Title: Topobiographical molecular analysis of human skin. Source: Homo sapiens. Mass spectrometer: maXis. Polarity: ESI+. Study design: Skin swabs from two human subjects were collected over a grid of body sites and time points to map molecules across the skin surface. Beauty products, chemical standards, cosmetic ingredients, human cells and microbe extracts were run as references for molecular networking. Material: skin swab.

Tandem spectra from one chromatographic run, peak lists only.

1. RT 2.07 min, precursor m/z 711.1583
strong (>30%): 127.0368 139.0365 163.0389 247.0564 257.0393 271.0576 289.0684 291.0821 365.1346 366.1398 423.1252 427.1015 579.1442 581.1529
medium (5-30%): 123.0417 135.0414 259.0552 287.0543 290.0758 409.0881 421.1097 580.1488

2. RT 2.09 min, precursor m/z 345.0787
strong (>30%): 105.0324 163.0738 193.0478
medium (5-30%): 120.0593 123.0421 136.0731 147.0408 149.1300 151.0445 164.0755 165.0520 171.0946 177.0502 178.0209 178.0713 181.0509 183.0604 184.0637 194.0542 205.0560 223.0533 327.0858

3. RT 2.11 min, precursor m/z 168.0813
strong (>30%): 149.1147
medium (5-30%): 107.0479 112.0451 117.0891 121.0503 131.1053 142.0631 150.1185
weak (<5%): 93.0274 111.0047 113.9606 115.0020 121.0962 130.0216 132.0630 133.0611 139.0367 143.0363 146.0336 147.0324 149.0499 166.0967

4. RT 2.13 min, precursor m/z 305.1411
strong (>30%): 137.0584
medium (5-30%): 105.0316 122.0352 138.0603 153.0682 155.0332 253.0837 255.0406 274.1131
weak (<5%): 94.0378 95.0440 97.0255 127.0351 137.0931 139.0368 151.0493 198.0603 200.0687 223.0797 226.0830 251.1219 286.1362

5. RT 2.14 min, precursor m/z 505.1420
strong (>30%): 115.0350 124.0501 137.0566 147.0271 181.0413 201.0542 201.1227 205.0516 216.1238 246.0875 251.0620 296.0885 300.0634 301.0560 333.0303 337.1083 343.1170 348.1106 357.1439 410.1430 419.1141 445.2032

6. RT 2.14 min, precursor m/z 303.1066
strong (>30%): 137.0580
medium (5-30%): 94.0384 122.0354 138.0600 273.1076 285.1100
weak (<5%): 123.0388 152.0632 153.0677 154.0708 155.0336 169.0633 181.0587 241.0826 274.1116

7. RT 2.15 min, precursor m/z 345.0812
strong (>30%): 105.0311 163.0735
medium (5-30%): 98.9739 99.0412 101.0257 106.0362 163.0337 164.0741 171.0970 181.0486 183.0624 185.0788 193.0468 197.0766 221.0414 249.1001 271.1729 275.0797 278.1018 289.1033 309.0775 327.0848

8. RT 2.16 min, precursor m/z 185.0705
strong (>30%): 125.0565 153.0526 154.0587
medium (5-30%): 109.0255 110.0329 111.0422 116.0286 123.0755 124.0855 125.0217 127.0346 137.0947 139.0439 141.9550 147.0806 153.0941 155.0303 159.9664 170.0542 171.0591 176.0448 183.1002

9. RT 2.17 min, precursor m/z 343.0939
strong (>30%): 105.0308 163.0732
medium (5-30%): 111.0380 139.0742 142.0726 154.0602 163.0234 164.0751 168.0884 171.0975 181.0472 185.0771 187.0671 189.1176 190.0511 233.1110 291.1589 297.1225 325.0924 325.2717 327.0790 341.1459

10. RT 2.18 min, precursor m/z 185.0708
strong (>30%): 153.0534 154.0601
medium (5-30%): 110.0340 111.0415 123.0409 125.0573 138.0297 141.9552 155.0646 170.0559 171.0577
weak (<5%): 95.0106 127.0375 139.0378 140.0396 141.0893 165.0905 169.0478 183.0980

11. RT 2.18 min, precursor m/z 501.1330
strong (>30%): 137.0605 185.0738 229.9829 236.1320 236.9974 241.1390 267.0374 283.1467 285.1680 320.1323 332.0948 341.0528 498.1407 499.1535
medium (5-30%): 123.0434 134.0629 153.0524 185.0455 284.1536 328.1250 328.8601 485.2158

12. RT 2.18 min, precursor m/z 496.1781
strong (>30%): 185.0792
medium (5-30%): 110.0372 123.0422 125.0557 133.0531 138.0305 139.0555 153.0516 154.0588 170.0543 171.0910 186.0801 191.0803 251.0937 281.0171 281.0974 283.1524 299.1101 317.1183 347.1277 386.0590 432.1180

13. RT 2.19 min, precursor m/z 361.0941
strong (>30%): 163.0726 181.0466
medium (5-30%): 105.0321 106.0362 112.0732 117.0661 149.0960 153.0547 164.0761 185.0874 208.0907 237.0769 241.0485 263.1594 264.0923 271.0911 297.0883 317.0591 325.0899 329.2063 343.0927 344.1047

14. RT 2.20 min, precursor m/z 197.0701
strong (>30%): 125.0572 151.0368 179.0685
medium (5-30%): 105.0312 108.0208 137.0580 151.0725 152.0414 180.0697 195.0963
weak (<5%): 149.0586 152.0786 181.0841 195.0653

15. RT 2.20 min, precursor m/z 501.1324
strong (>30%): 151.0346 185.0727 217.0366 233.0745 241.1333 245.1807 251.0808 252.1278 270.1033 281.1237 282.1346 283.1460 294.0897 307.0917 336.1140 365.1118 395.1156 403.0591 414.9604 430.1343 449.0876 481.1338

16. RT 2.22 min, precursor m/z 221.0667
strong (>30%): 93.0542 98.9743 105.0358 117.0890 119.0852 123.1152 124.0833 136.0893 147.0758 167.0949 168.0574 176.0552 177.0644 186.1220 187.0208 187.0943 187.1296 195.1082 203.0833 207.0378 208.0976 211.1055

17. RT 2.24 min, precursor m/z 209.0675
strong (>30%): 99.0411 105.0321 149.0546 178.0593 181.0843 194.0546
medium (5-30%): 107.0869 108.0168 111.0442 121.0610 135.0450 147.1143 151.0732 162.0045 163.1046 166.0581 166.1069 175.0700 191.0335 191.0697 195.0625 207.1323

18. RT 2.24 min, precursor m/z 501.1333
strong (>30%): 498.1490
medium (5-30%): 98.9719 110.9730 125.0597 153.0509 155.0670 170.0539 185.0786 194.0535 196.0702 201.0072 209.0767 211.9990 265.0332 283.1478 325.0815 349.1372 351.1053 406.1054 454.1422 498.3052 499.1495

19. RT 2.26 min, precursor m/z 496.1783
strong (>30%): 185.0782 281.0998
medium (5-30%): 115.0355 125.0584 133.0479 153.0539 154.0607 170.0502 186.0829 197.0799 209.0768 210.0804 227.0890 228.0952 251.0879 282.1064 299.1140 300.1157 311.1115 317.1213 347.1304 417.1299

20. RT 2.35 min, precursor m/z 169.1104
strong (>30%): 152.1048
medium (5-30%): 107.0876 109.1002 123.0768 124.1099 127.1001 138.0305 138.0655 153.1073 167.1064
weak (<5%): 93.0638 97.0352 104.9742 105.0679 109.0640 112.0732 115.0499 124.0833 125.0948 154.9940 157.0104 167.0281

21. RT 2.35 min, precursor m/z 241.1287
strong (>30%): 105.0292 109.1023 119.0809 127.0373 127.0732 134.1043 157.0154 159.0674 161.0941 165.0478 171.0995 177.0459 177.1253 183.0831 195.1367 199.0912 203.1003 210.0668 221.1240 228.9798 234.9937 239.1212

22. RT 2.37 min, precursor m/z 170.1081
strong (>30%): 152.1047
medium (5-30%): 95.0479 109.0650 110.0576 110.0943 111.0422 124.1088 127.0981 128.1036 134.0923 153.1080
weak (<5%): 99.0412 111.0810 115.0520 123.0424 123.0761 130.0057 132.0471 138.0621 150.9980 151.0396 158.0435

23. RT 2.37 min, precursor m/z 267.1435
strong (>30%): 95.0479 113.9628 126.0287 138.9805 146.1082 161.0975 163.0718 167.1053 189.1231 192.0737 201.1275 203.1061 209.1194 220.1230 233.1930 244.9598 248.0876 249.1016 249.1418 265.1011 265.1377
medium (5-30%): 104.0657

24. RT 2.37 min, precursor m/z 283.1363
strong (>30%): 111.0778 114.0880 123.0446 123.0774 149.0596 177.1257 185.1117 187.1094 201.0937 205.1199 207.1343 209.1114 211.1143 231.1321 249.1475 259.0221 261.0672 265.1393 267.1577 280.1579 281.1365 281.1659

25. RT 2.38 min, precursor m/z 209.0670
strong (>30%): 95.0851 119.0834 123.0791 135.1147 149.0938 165.1271 167.1039 175.0334 207.0958 207.1387
medium (5-30%): 105.0365 109.0615 121.0985 124.0436 149.0569 150.0960 151.1063 152.0431 161.1291 165.0658 165.0863 177.0545

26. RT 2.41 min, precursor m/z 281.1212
strong (>30%): 110.0701 126.0689 141.0531 151.0347 155.1031 165.0840 190.0648 193.0808 211.0421 215.0321 215.0700 232.0559 237.1106 244.1174 247.1303 251.1093 262.1541 265.1441 268.0743 269.0947 271.1239 279.1220

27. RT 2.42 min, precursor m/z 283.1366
strong (>30%): 265.1350 281.1307
medium (5-30%): 101.0596 105.0312 105.0700 111.0798 123.0799 167.0718 193.0477 199.0660 203.1400 206.1148 209.1159 210.1129 211.0950 217.0688 247.1321 264.0922 265.1044 266.1429 278.0254 281.1770

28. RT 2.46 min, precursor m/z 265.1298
strong (>30%): 105.0674 111.0430 159.0766 159.1132 187.1090 193.0844 199.1105 211.1082 229.1216
medium (5-30%): 98.9757 119.0823 129.0662 145.0660 145.0970 147.0788 151.0738 189.0891 207.0977 218.0670 227.0735 247.1314 249.1080

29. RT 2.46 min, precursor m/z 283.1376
strong (>30%): 251.0835 265.1406 281.1341
medium (5-30%): 136.0801 151.0696 155.1055 163.0752 171.1136 188.0447 191.0584 204.0479 207.0971 212.0744 220.0906 221.1154 227.0720 242.0590 247.1287 248.0814 252.0875 260.0855 267.1674

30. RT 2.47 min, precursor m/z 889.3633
strong (>30%): 265.1425 445.2030
medium (5-30%): 176.0765 187.1080 189.0914 193.0822 199.1095 201.1264 205.1143 235.1303 236.1259 247.1294 266.1433 267.1488 283.1514 284.1552 427.1938 428.1994 446.2055 467.1920 468.1831 469.9055

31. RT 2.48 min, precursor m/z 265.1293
strong (>30%): 91.0552 111.0447 117.0688 119.0890 127.0687 129.0712 162.9626 164.1118 175.0702 187.1114 189.0883 193.0834 201.0711 206.0635 207.0951 217.1176 221.1212 229.1183 242.0590 247.1307 263.0909 263.1200

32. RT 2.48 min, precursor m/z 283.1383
strong (>30%): 265.1383 281.1335
medium (5-30%): 95.0828 97.0979 103.0520 127.9713 150.0698 153.0945 161.0916 165.0913 179.0116 181.0443 201.1303 209.0768 211.0882 227.0705 231.1089 247.0959 251.0852 260.0883 266.1485 267.1527

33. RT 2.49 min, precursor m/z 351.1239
strong (>30%): 125.0597 135.0813 140.0702 149.0572 192.0737 195.0611 222.0475 234.1746 236.0128 241.1226 243.0529 249.1503 250.0681 263.1245 313.0151 317.2043 325.0960 331.0377 331.1400 335.1416 335.1743 349.1953

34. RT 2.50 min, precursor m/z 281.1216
strong (>30%): 110.1097 115.0691 184.0583 247.1397 265.1387 279.1151
medium (5-30%): 91.0533 97.0627 119.0527 125.0575 132.0516 135.1122 151.1055 163.0667 187.0644 193.0559 200.0434 218.1188 223.1272 228.1143 241.1381 246.1499

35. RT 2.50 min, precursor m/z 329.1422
strong (>30%): 107.0472 149.0581 233.0783
medium (5-30%): 91.0552 105.0326 108.0500 115.0534 131.0452 144.0526 145.0616 149.0929 169.0614 173.0570 185.0935 197.0951 215.1057 233.1133 234.0840 234.1124 250.0789 257.1142 327.0850

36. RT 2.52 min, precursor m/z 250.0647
strong (>30%): 95.0441 107.0486 193.0613 217.1371 221.0457 233.1178 234.1443
medium (5-30%): 98.9748 124.9886 129.0192 130.0783 141.0673 161.0925 174.0955 184.0527 202.0693 205.0175 205.1203 205.1655 209.0625 213.1616 215.1255

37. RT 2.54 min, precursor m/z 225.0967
strong (>30%): 99.0412 105.0293 105.0700 107.0829 109.0961 111.0773 121.0984 123.0777 127.1091 129.0554 131.0840 139.0705 147.1174 165.0860 166.0701 167.0744 177.0619 207.1334 208.1350 209.0408 209.1148 213.0658

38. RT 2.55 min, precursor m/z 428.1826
strong (>30%): 104.1053 131.0711 184.0713 426.1741
medium (5-30%): 117.0869 150.0979 166.0711 176.0105 177.1174 189.0602 225.1005 231.1421 235.0609 251.1282 259.0442 287.1595 326.1006 339.0474 344.0813 372.2122 411.1140 425.7790

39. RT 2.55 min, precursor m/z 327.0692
strong (>30%): 147.0423 175.0396 177.0534 309.0763
medium (5-30%): 91.0514 107.0467 123.0437 138.9805 142.1153 148.0412 163.0367 183.0832 205.0466 217.0468 226.1786 262.0654 271.1402 285.2796 291.1256 302.1230 324.2220 325.1595

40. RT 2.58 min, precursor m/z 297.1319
strong (>30%): 130.1063 257.2416 279.1361 295.1465 297.1307
medium (5-30%): 106.0403 123.0822 134.0647 138.0983 154.0526 163.0771 169.0798 193.1290 205.0545 221.1420 247.0655 251.0306 254.0701 259.1627 263.1361 264.1248 264.1506

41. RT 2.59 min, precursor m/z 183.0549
strong (>30%): 123.0421 140.0447 155.0687
medium (5-30%): 95.0471 124.0470 156.0705 181.0482
weak (<5%): 97.0253 97.9670 125.0229 137.0582 141.9536 153.0506 154.0565 179.0215

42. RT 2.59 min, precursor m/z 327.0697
strong (>30%): 147.0426 163.0372 175.0376 285.2715 325.1579
medium (5-30%): 81.9496 96.0507 137.0582 147.1192 153.0871 155.0684 165.0893 199.1111 203.1174 205.0509 212.0484 221.0768 273.1869 297.1089 309.1719 317.0309 325.1205

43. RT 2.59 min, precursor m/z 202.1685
strong (>30%): 143.1040
medium (5-30%): 95.0460 106.9163 121.0941 129.0621 143.0707 144.0702 144.1086 151.0665 154.0821 156.0999 159.0324 173.0818 185.0766

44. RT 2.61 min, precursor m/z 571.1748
strong (>30%): 181.0474
medium (5-30%): 153.0512 161.0558 167.0673 182.0513 199.0583 205.0824 211.0955 241.0667 253.1038 295.1104 319.1142 325.0899 337.1259 343.0978 344.0999
weak (<5%): 183.0535 283.0750 365.1361 366.1406 387.1342 569.1915

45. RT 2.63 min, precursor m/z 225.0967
strong (>30%): 99.0427 109.0400 123.0786 123.1218 125.0957 133.1024 151.1141 159.0800 189.1238 209.1468 223.0889
medium (5-30%): 121.0971 127.1091 141.0875 146.1057 153.0498 155.0659 163.1098 191.1050 200.9668 207.1335 215.0320

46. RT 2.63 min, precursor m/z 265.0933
strong (>30%): 207.0970 249.1095
medium (5-30%): 115.0534 116.0640 118.9898 128.0606 141.0696 161.1008 173.0568 185.1185 190.0611 191.0693 200.0378 205.0845 208.1018 210.1525 213.0880 231.0484 231.1412 248.1346 249.1397 263.1153

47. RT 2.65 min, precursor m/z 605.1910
strong (>30%): 249.1095 251.1162 267.1564 268.1229 365.1346 602.2124 602.7111 603.2108
medium (5-30%): 160.0828 163.0732 210.9986 211.0779 219.1065 241.0886 250.1153 265.1381 323.1416 332.1672 374.0631 395.0919 427.1706 495.1526

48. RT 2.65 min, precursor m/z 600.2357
strong (>30%): 249.1103 267.1201
medium (5-30%): 159.0796 187.0727 250.1147 251.1239 268.1234
weak (<5%): 131.0844 144.0548 171.0735 204.0766 231.0983

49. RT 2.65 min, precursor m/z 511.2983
strong (>30%): 265.1387 267.1545
medium (5-30%): 98.9759 211.0930 219.1036 253.1485 255.0945 264.1213 265.1034 268.1572 269.1248 281.1268 282.1413 283.1492 307.1544 309.1298 311.1465 343.1009 357.1362 425.1390 433.1662 444.1801

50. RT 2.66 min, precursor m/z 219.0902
strong (>30%): 115.0519 128.0602 129.0670 189.0884 201.0891
medium (5-30%): 103.0523 116.0587 127.0510 131.0489 131.0812 139.0531 145.0634 155.0587 157.0631 158.0695 159.0764 169.0617 173.0554 174.0659 190.0913 191.1042 202.0939

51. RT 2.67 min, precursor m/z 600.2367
strong (>30%): 249.1087 267.1205
medium (5-30%): 123.0446 159.0786 163.0716 179.0502 181.0469 187.0706 204.0769 206.0879 209.1083 217.0820 231.0969 250.1160 251.1224 268.1217 284.1531 337.0977 338.1057 361.1110 365.1344 423.1877

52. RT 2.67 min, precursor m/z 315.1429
strong (>30%): 149.0582 279.1349
medium (5-30%): 105.0317 106.0348 150.0610 181.0844 209.1158 211.0723 219.0782 225.0862 226.0888 237.0881 241.0453 256.1180 259.1080 261.1364 277.1192 280.1388 281.1302 297.1439 313.1538 313.1944

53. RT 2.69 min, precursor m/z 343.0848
strong (>30%): 105.0315 163.0737
medium (5-30%): 106.0358 164.0750 171.0683 175.0385 181.0479 182.0487 189.1230 193.0455 193.1337 194.0488 209.1155 213.1556 221.0791 228.1472 267.1521 290.0776 305.1293 340.2014 341.1577 341.1897

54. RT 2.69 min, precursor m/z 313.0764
strong (>30%): 105.0323 149.0574 151.0382
medium (5-30%): 106.0347 106.0709 108.0147 150.0661 152.0420 161.0999 167.1017 181.0817 183.1261 211.0477 211.0757 223.0499 225.0889 249.1722 263.1239 275.1290 295.1298 311.1412 311.1824

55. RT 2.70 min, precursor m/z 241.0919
strong (>30%): 99.0436 105.0340 121.0977 131.0824 139.1085 149.0906 165.0892 177.0909 199.9984 205.1227 207.0962 207.1345 216.0653 223.1286 225.1118 225.1393 239.1245
medium (5-30%): 133.0703 159.1276 163.0716 166.0557 195.1305

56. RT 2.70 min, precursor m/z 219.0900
strong (>30%): 101.0583 111.0426 115.0534 129.0583 131.0471 141.0659 157.0609 189.0896 201.0880 201.1094
medium (5-30%): 116.0591 128.0613 130.0750 131.0827 145.0606 158.0704 159.0789 174.0663 175.0734 183.0924 191.1058 202.0910

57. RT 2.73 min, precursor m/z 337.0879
strong (>30%): 95.0847 105.0353 119.0505 130.0215 142.9887 143.0791 145.0550 147.1167 153.0961 164.9916 191.0830 197.0849 213.0482 243.0714 247.0886 249.1439 275.0762 295.1141 299.0240 308.0540 321.1638 335.1869

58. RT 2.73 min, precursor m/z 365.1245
strong (>30%): 125.0930 151.0370 159.0774 162.0653 165.0810 176.8369 183.0992 186.0677 193.1304 197.0123 243.1003 249.0184 250.0705 262.1830 264.1245 267.1283 274.0550 300.0735 307.1300 313.1064 327.0581 363.1355

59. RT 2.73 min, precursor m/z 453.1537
strong (>30%): 181.0479 209.0764 227.0888
medium (5-30%): 114.1113 123.0468 140.0466 155.0683 159.0423 177.0523 180.0932 187.1677 188.1481 199.1249 202.1296 228.0889 275.2576 299.1203 343.0981 353.1160 356.1262 436.1921 451.2168

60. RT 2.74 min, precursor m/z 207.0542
strong (>30%): 147.0421 175.0370
medium (5-30%): 119.0471 120.0501 121.0240 127.0717 148.0461 149.0222 151.1070 157.0368 161.0545 176.0417 179.0683 192.0406
weak (<5%): 105.0313 120.0861 121.0992 123.0780 133.0244 149.0933 150.0296 167.1001
